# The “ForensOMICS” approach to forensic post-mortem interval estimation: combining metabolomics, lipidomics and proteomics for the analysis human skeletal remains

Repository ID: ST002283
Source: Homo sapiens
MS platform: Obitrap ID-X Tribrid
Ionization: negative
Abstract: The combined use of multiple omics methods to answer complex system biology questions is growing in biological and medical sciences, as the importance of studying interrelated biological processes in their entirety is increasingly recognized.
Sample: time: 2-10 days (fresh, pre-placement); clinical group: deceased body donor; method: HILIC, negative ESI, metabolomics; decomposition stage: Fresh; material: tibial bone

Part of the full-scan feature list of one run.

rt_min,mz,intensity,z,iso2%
8.51,1056.739,7.5e4,-,-
8.51,1079.702,6.1e4,1,-
8.51,1003.773,5.4e4,-,-
8.51,1090.756,4.3e4,-,-
8.52,929.681,1.2e5,-,-
8.52,862.640,1.2e5,-,-
8.52,906.668,8.3e4,-,-
8.53,1075.834,5.3e4,-,-
8.54,800.623,2.2e5,1,30
8.54,741.565,1.4e5,-,-
8.54,883.644,1.4e5,1,-
8.54,888.655,9.9e4,-,-
8.54,674.462,4.3e4,-,-
8.55,977.688,2.0e5,1,-
8.55,564.532,8.6e4,-,-
8.55,653.490,5.0e4,-,-
8.55,1101.856,4.6e4,-,-
8.55,868.608,4.4e4,-,-
8.56,852.655,1.7e5,1,-
8.56,649.550,1.3e5,1,-
8.56,1083.730,5.0e4,-,-
8.56,704.546,4.0e4,-,-
8.57,927.669,9.9e4,-,-
8.57,707.526,8.3e4,1,-
8.57,1064.721,6.2e4,-,-
8.58,1037.706,8.4e4,-,-
8.58,905.666,8.0e4,-,-
8.58,794.614,5.8e4,-,-
8.59,953.685,1.7e5,1,-
8.59,1055.735,9.9e4,-,-
8.59,742.568,6.1e4,-,-
8.59,887.665,6.1e4,-,-
8.59,761.588,4.6e4,-,-
8.59,663.519,4.0e4,-,-
8.60,875.683,2.4e5,1,-
8.60,841.630,8.2e4,-,-
8.60,1040.738,7.9e4,-,-
8.60,820.630,6.7e4,-,-
8.60,1095.686,4.7e4,-,-
8.60,1076.839,4.1e4,-,-
8.61,857.671,2.1e5,1,18
8.61,979.754,1.3e5,-,-
8.61,767.572,6.3e4,-,-
8.61,881.669,5.6e4,-,-
8.61,1101.698,5.2e4,-,-
8.61,755.544,4.5e4,-,-
8.62,929.671,7.0e4,1,-
8.62,873.644,4.5e4,-,-
8.63,896.687,1.8e5,-,-
8.63,826.639,1.4e5,1,-
8.63,1063.716,6.7e4,-,-
8.63,928.674,4.8e4,-,-
8.64,653.546,7.0e4,-,-
8.64,750.594,5.9e4,-,-
8.66,1018.718,1.9e5,-,-
8.66,737.591,1.8e5,1,-
8.66,759.612,1.5e5,1,-
8.66,686.426,1.2e5,-,-
8.66,626.526,1.2e5,-,-
8.66,914.605,5.2e4,-,-
8.66,753.614,5.1e4,-,-
8.66,846.615,4.7e4,-,-
8.66,652.543,4.5e4,-,-
8.68,781.581,5.2e4,-,-
8.68,767.578,4.9e4,-,-
8.68,632.487,4.9e4,-,-
8.68,1075.833,3.9e4,-,-
8.68,783.594,3.9e4,-,-
8.69,1017.713,2.4e5,-,-
8.69,885.630,1.2e5,1,-
8.69,845.610,6.2e4,-,-
8.69,790.403,5.0e4,-,-
8.69,1066.741,4.5e4,-,-
8.70,1077.680,5.1e4,-,-
8.70,758.614,4.1e4,-,-
8.70,560.347,4.0e4,-,-
8.71,1076.766,1.1e5,-,-
8.71,852.622,5.2e4,-,-
8.71,1020.730,5.1e4,-,-
8.71,1099.723,5.0e4,-,-
8.72,809.613,1.5e5,-,-
8.72,960.714,8.9e4,-,-
8.72,1002.717,6.7e4,-,-
8.72,757.560,4.2e4,-,-
8.72,1080.695,4.2e4,-,-
8.73,792.609,1.8e5,1,-
8.73,846.645,8.3e4,-,-
8.73,797.576,4.6e4,-,-
8.73,787.607,4.5e4,-,-
8.73,1105.714,4.5e4,-,-
8.74,685.422,1.3e5,-,-
8.74,869.669,1.0e5,-,-
8.74,811.591,9.8e4,1,-
8.75,861.642,9.5e4,-,-
8.75,926.699,7.4e4,-,-
8.75,1103.709,5.7e4,-,-
8.75,1063.707,5.5e4,-,-
8.75,1077.773,5.3e4,-,-
8.75,1089.712,4.0e4,-,-
8.76,872.660,5.5e4,1,-
8.77,1044.736,1.3e5,-,-
8.77,819.630,6.9e4,-,-
8.77,855.614,5.0e4,-,-
8.78,818.623,6.2e4,-,-
8.78,766.623,5.9e4,-,-
8.79,811.627,4.6e4,-,-
8.79,1043.733,2.0e5,-,-
8.79,624.555,1.7e5,-,-
8.79,1075.761,1.5e5,-,-
8.79,695.581,1.3e5,1,-
8.79,1057.708,1.1e5,-,-
8.79,925.694,9.2e4,-,-
8.79,1063.752,5.8e4,-,-
8.79,912.722,5.3e4,-,-
8.79,823.590,4.8e4,1,-
8.79,1040.705,4.6e4,-,-
8.80,708.612,2.2e5,1,13
8.80,765.618,1.1e5,-,-
8.80,698.586,4.5e4,-,-
8.80,833.451,3.9e4,-,-
8.81,1042.719,1.0e5,-,-
8.81,838.647,8.5e4,-,-
8.81,859.626,7.5e4,-,-
8.82,927.709,9.6e4,1,-
8.82,602.526,6.6e4,1,-
8.82,959.675,6.4e4,-,-
8.83,764.611,1.8e5,-,-
8.83,743.581,1.6e5,1,-
8.83,872.677,1.2e5,1,-
8.83,797.611,8.0e4,-,-
8.83,629.545,4.3e4,-,-
8.83,687.429,4.3e4,-,-
8.83,781.577,4.1e4,-,-
8.84,682.597,2.1e5,1,-
8.84,954.730,1.6e5,-,-
8.84,721.596,1.5e5,1,-
8.84,712.607,6.7e4,1,-
8.84,885.644,6.2e4,1,-
8.84,899.680,5.7e4,-,-
8.84,599.527,5.2e4,-,-
8.84,1087.708,4.5e4,-,-
8.84,684.338,4.0e4,-,-
8.85,1034.755,2.2e5,-,-
8.85,1084.710,1.5e5,1,-
8.85,1041.715,1.1e5,-,-
8.85,846.660,6.9e4,-,-
8.85,814.603,4.9e4,-,-
8.85,877.552,4.1e4,1,-
8.86,1002.718,5.0e4,-,-
8.87,903.689,1.9e5,-,-
8.87,1057.753,1.3e5,-,-
8.88,384.933,8.3e4,-,-
8.88,841.623,5.3e4,-,-
8.88,880.695,4.7e4,-,-
8.88,820.630,4.3e4,-,-
8.88,755.543,4.0e4,-,-
8.89,446.904,1.5e5,-,-
8.89,851.651,1.1e5,-,-
8.89,514.891,9.8e4,-,-
8.89,813.601,7.5e4,-,-
8.89,845.608,6.5e4,-,-
8.89,452.921,5.6e4,-,-
8.89,847.665,4.3e4,-,-
8.89,757.559,4.2e4,1,-
8.89,1071.841,4.0e4,-,-
8.90,440.887,1.3e5,-,-
8.90,1060.772,7.8e4,-,-
8.90,1046.753,6.5e4,-,-
8.90,872.661,5.5e4,-,-
8.91,996.718,2.3e5,-,-
8.91,1058.700,1.2e5,-,-
8.91,508.874,9.0e4,-,-
8.91,814.639,6.7e4,-,-
8.91,791.604,6.7e4,-,-
8.91,754.548,4.6e4,-,-
8.91,368.888,4.3e4,-,-
8.93,1035.767,2.4e5,1,21
8.93,904.692,1.2e5,-,-
8.93,911.717,9.4e4,-,-
8.93,614.526,6.0e4,-,-
8.93,1051.716,5.0e4,1,72
8.93,811.590,5.0e4,-,-
8.94,660.399,7.7e4,-,-
8.94,844.633,5.4e4,-,-
8.94,618.351,4.2e4,-,-
8.94,1052.767,3.9e4,-,-
8.95,1059.766,1.3e5,-,-
8.95,935.711,1.3e5,-,-
8.95,1039.702,9.3e4,-,-
8.95,909.640,5.4e4,-,-
8.95,885.659,5.4e4,-,-
8.96,1055.616,1.4e5,1,-
8.96,915.630,1.2e5,1,38
8.96,972.659,9.4e4,1,-
8.96,901.675,6.0e4,-,-
8.96,1123.604,5.3e4,-,-
8.96,1078.740,4.5e4,-,-
8.97,937.734,2.4e5,1,-
8.97,980.748,1.2e5,-,-
8.97,874.661,8.3e4,-,-
8.97,858.577,7.6e4,-,-
8.97,747.610,5.3e4,-,-
8.97,775.607,5.0e4,-,-
8.97,983.618,4.4e4,-,-
8.97,802.585,4.0e4,-,-
8.97,583.214,3.9e4,-,-
8.98,676.586,2.2e5,1,-
8.98,1061.632,7.8e4,1,-
8.99,833.612,1.1e5,1,-
8.99,935.716,6.4e4,-,-
8.99,864.816,5.3e4,-,-
8.99,798.611,4.6e4,-,-
8.99,1073.749,4.5e4,-,-
8.99,1168.779,4.1e4,-,-
8.99,845.608,4.0e4,-,-
9.01,870.666,8.6e4,-,-
9.01,889.616,7.9e4,1,-
9.01,840.656,5.6e4,-,-
9.02,841.637,1.8e5,1,-
9.02,1029.600,1.1e5,1,-
9.02,825.634,7.3e4,-,-
9.02,933.695,6.4e4,-,-
9.02,737.592,4.8e4,-,-
9.03,961.614,2.3e5,1,26
9.03,930.708,1.9e5,-,-
9.03,650.571,1.6e5,1,-
9.03,883.686,1.5e5,1,17
9.03,1166.774,9.6e4,1,-
9.03,827.616,7.6e4,1,57
9.03,934.699,7.3e4,-,-
9.03,880.695,6.3e4,-,-
9.03,945.640,5.1e4,-,-
9.03,1035.619,4.5e4,1,-
9.04,771.632,2.3e5,1,16
9.04,914.698,1.1e5,-,-
9.04,1077.736,5.5e4,-,-
9.04,927.613,5.2e4,-,-
9.04,871.669,4.3e4,-,-
9.05,769.621,4.2e4,-,-
9.05,845.652,4.2e4,-,-
9.05,726.475,4.1e4,-,-
9.06,863.658,1.9e5,1,-
9.06,885.645,5.4e4,-,-
9.07,909.701,8.1e4,1,-
9.08,915.699,9.4e4,1,-
9.08,918.708,5.5e4,-,-
9.08,1052.719,4.8e4,-,-
9.08,908.683,4.6e4,-,-
9.08,452.311,4.4e4,-,-
9.08,1064.760,4.1e4,-,-
9.08,446.261,4.0e4,-,-
9.09,959.713,1.9e5,1,-
9.09,1058.755,7.9e4,-,-
9.09,841.564,7.0e4,-,-
9.09,734.585,3.9e4,-,-
9.09,833.451,3.9e4,-,-
9.10,1041.756,1.4e5,-,-
9.10,1039.740,1.0e5,1,-
9.10,1087.721,7.8e4,1,-
9.10,1038.737,5.1e4,-,-
9.10,700.607,5.0e4,-,-
9.10,843.667,4.8e4,-,-
9.10,1085.743,4.7e4,-,-
9.10,1078.737,4.4e4,-,-
9.10,939.627,4.1e4,-,-
9.11,958.728,1.8e5,-,-
9.11,639.518,1.1e5,1,-
9.11,962.732,1.0e5,-,-
9.11,775.485,7.8e4,-,-
9.11,917.706,7.8e4,-,-
9.11,657.507,5.5e4,-,-
9.11,629.489,4.8e4,-,-
9.11,931.615,4.7e4,-,-
9.11,455.248,4.0e4,-,-
9.12,1062.747,2.2e5,-,-
9.12,1081.708,1.5e5,1,-
9.12,683.526,1.5e5,1,-
9.12,881.666,1.1e5,1,-
9.12,1005.767,9.9e4,1,-
9.12,1065.725,8.4e4,1,-
9.12,682.526,6.8e4,-,-
9.12,656.508,6.2e4,-,-
9.12,936.716,6.0e4,-,-
9.12,832.450,5.7e4,-,-
9.12,895.579,5.3e4,-,-
9.12,987.789,4.7e4,-,-
9.12,760.616,3.9e4,-,-
9.13,898.702,1.1e5,-,-
9.13,1042.760,1.1e5,-,-
9.14,1022.740,8.3e4,-,-
9.14,1103.712,6.3e4,-,-
9.15,836.660,1.1e5,-,-
9.15,842.642,1.1e5,1,-
9.15,902.676,8.7e4,-,-
9.15,1123.910,6.9e4,-,-
9.15,977.880,6.3e4,-,-
9.15,1123.714,5.6e4,-,-
9.15,545.313,5.2e4,-,-
9.15,1052.768,4.4e4,-,-
9.15,777.588,4.1e4,-,-
9.16,665.534,2.1e5,1,-
9.16,819.661,1.2e5,-,-
9.16,890.673,6.4e4,-,-
9.16,708.545,4.7e4,-,-
9.16,758.465,4.0e4,-,-
9.17,709.541,1.7e5,1,-
9.17,839.650,1.3e5,1,-
9.17,922.656,1.0e5,1,-
9.17,655.505,8.7e4,-,-
9.17,921.596,7.3e4,1,-
9.17,714.416,5.4e4,-,-
9.17,1092.740,4.7e4,-,-
9.17,1105.715,3.9e4,-,-
9.18,774.485,2.3e5,-,-
9.18,955.708,2.1e5,-,-
9.18,726.623,1.8e5,1,-
9.18,901.673,1.3e5,-,-
9.18,844.638,9.4e4,-,-
9.18,1124.915,5.9e4,-,-
9.18,905.665,5.7e4,-,-
9.18,626.570,4.1e4,-,-
9.18,1063.753,9.5e4,1,-
9.18,1097.701,6.6e4,-,-
9.18,954.705,5.5e4,-,-
9.18,1048.766,4.9e4,-,-
9.18,1109.731,4.1e4,-,-
9.19,696.612,1.3e5,1,-
9.19,1020.781,1.2e5,-,-
9.19,596.560,7.6e4,1,-
9.20,1023.754,2.3e5,1,-
9.20,1044.733,9.4e4,-,-
9.20,1057.710,7.9e4,-,-
9.20,1129.726,6.5e4,1,-
9.20,1069.746,5.4e4,-,-
9.20,1076.765,3.9e4,-,-
9.21,1004.721,1.8e5,-,-
9.21,1104.716,5.1e4,-,-
9.21,1038.731,4.7e4,-,-
9.22,896.641,1.5e5,1,-
9.22,1077.777,4.9e4,-,-
9.22,463.326,4.7e4,-,-
9.23,894.672,1.8e5,-,-
9.23,818.624,8.2e4,1,61
9.23,919.759,5.4e4,-,-
9.23,1079.696,4.2e4,-,-
9.25,951.860,6.7e4,1,-
9.25,749.628,5.1e4,-,-
9.26,1021.738,2.0e5,-,-
9.26,1033.709,1.4e5,1,-
9.26,927.685,1.4e5,1,-
9.26,1049.787,1.3e5,1,-
9.26,640.623,6.3e4,1,-
9.26,945.776,4.9e4,1,-
9.26,943.498,4.5e4,-,-
9.26,1093.745,4.2e4,-,-
9.27,1113.736,9.0e4,-,-
9.28,1107.722,1.0e5,1,-
9.29,1059.728,2.4e5,1,-
9.29,804.579,1.6e5,1,-
9.29,706.558,1.4e5,1,-
9.29,752.548,1.4e5,-,-
9.29,1091.740,6.9e4,-,-
9.29,677.582,6.8e4,-,-
9.30,707.592,2.3e5,-,-
9.30,1043.731,1.5e5,-,-
9.30,836.657,7.8e4,-,-
9.30,997.777,7.0e4,-,-
9.30,644.596,6.0e4,-,-
9.30,1114.739,5.2e4,-,-
9.30,1127.713,4.1e4,-,-
9.31,758.589,1.8e5,1,-
9.31,674.607,8.4e4,1,-
9.31,700.607,6.7e4,-,-
9.33,708.596,9.8e4,-,-
9.33,779.638,6.4e4,-,-
9.33,729.613,6.1e4,-,-
9.33,820.559,4.1e4,-,-
9.34,670.597,7.9e4,1,-
9.34,789.622,4.0e4,-,-
9.35,785.648,8.3e4,1,-
9.35,981.644,6.6e4,-,-
9.35,835.645,5.7e4,-,-
9.35,825.643,4.4e4,-,-
9.35,703.597,4.3e4,1,-
9.35,732.574,1.4e5,-,-
9.35,926.706,1.1e5,-,-
9.35,975.628,9.1e4,1,-
9.35,969.698,4.3e4,-,-
9.35,1048.732,4.3e4,-,-
9.35,1071.765,4.1e4,-,-
9.35,780.642,4.0e4,-,-
9.36,897.698,1.9e5,-,-
9.36,778.563,1.1e5,1,53
9.36,953.707,1.0e5,1,-
9.36,693.537,9.1e4,-,-
9.36,995.715,8.7e4,-,-
9.36,1075.760,6.5e4,-,-
9.36,618.576,5.0e4,-,-
9.36,839.616,3.9e4,1,-
9.37,733.580,1.2e5,-,-
